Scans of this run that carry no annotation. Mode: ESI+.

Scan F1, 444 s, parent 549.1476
strong (>30%): 114.009 163.151 175.041 190.117 207.154 225.082 230.142 258.148 276.156 292.192 322.160 371.166 378.220 418.213 431.715 437.218 437.295 465.256

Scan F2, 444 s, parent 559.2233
strong (>30%): 173.085 195.102 301.213 323.970 326.231 328.063 393.778 423.845 520.151 556.272 557.183
medium (5-30%): 133.087 233.119 287.056 302.210 517.332 524.782 557.365

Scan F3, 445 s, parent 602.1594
strong (>30%): 200.146 230.148 246.144 247.149 256.137 274.144 291.984 292.155 370.203 430.204 537.392 538.395 542.332 599.444
medium (5-30%): 202.164 293.721 348.226 387.280

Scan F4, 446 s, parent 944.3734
strong (>30%): 318.164 430.290 431.293 537.395
medium (5-30%): 158.966 279.147 283.151 380.177 422.809 428.434 430.340 430.926 431.347 432.299 535.077 538.395 538.636 571.322

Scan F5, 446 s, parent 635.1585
strong (>30%): 177.088 216.981 234.138 251.087 283.284 323.333 349.137 351.119 354.389 403.149 463.235 464.221 477.336 538.401 572.374 575.339 632.418 633.398

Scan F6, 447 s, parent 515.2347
strong (>30%): 105.002 115.020 133.033 143.016
medium (5-30%): 116.027 131.138 144.021 157.102 161.026 178.040 179.038 202.067 202.125 212.917 248.127 261.119 299.049 344.186

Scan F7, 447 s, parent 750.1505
strong (>30%): 709.377 711.375
medium (5-30%): 107.955 305.100 315.055 524.451 539.401 577.356 604.615 637.104 642.521 693.334 694.345 696.341 707.802 710.375 712.375 748.552

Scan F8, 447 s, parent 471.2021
strong (>30%): 99.939 115.868 116.055 152.086 172.111 173.121 192.098 254.921 271.959 286.161 339.257 391.286 412.180 412.758 424.686
medium (5-30%): 270.863 469.076 469.451

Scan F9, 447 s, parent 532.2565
strong (>30%): 104.998 119.017 133.064 135.046 143.021 148.920 161.025 184.866 212.992 230.030 251.040 482.368 497.322 521.097 529.323 529.373 530.347 530.443

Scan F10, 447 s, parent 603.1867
strong (>30%): 537.390
medium (5-30%): 147.087 172.100 192.982 231.143 245.040 247.126 274.139 279.199 292.162 314.286 381.265 409.255 486.577 491.088 521.385 538.396 601.446

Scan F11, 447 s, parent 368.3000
strong (>30%): 121.025 156.176 184.885 247.245 268.266 271.106 282.285 324.321 325.326 341.188 363.276

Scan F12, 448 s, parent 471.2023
strong (>30%): 116.057 118.049 128.149 172.117 174.887 205.131 248.853 249.953 282.804 419.241 439.823 442.456 445.707 455.717 467.699 468.547 469.327 469.426

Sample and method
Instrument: maXis
Run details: run type: standard; method: Bruker maXis qTOF, positive ESI, C18 reversed phase LC-MS/MS; material: natural product library compound MLS001049018
Data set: NIH Natural Products Library
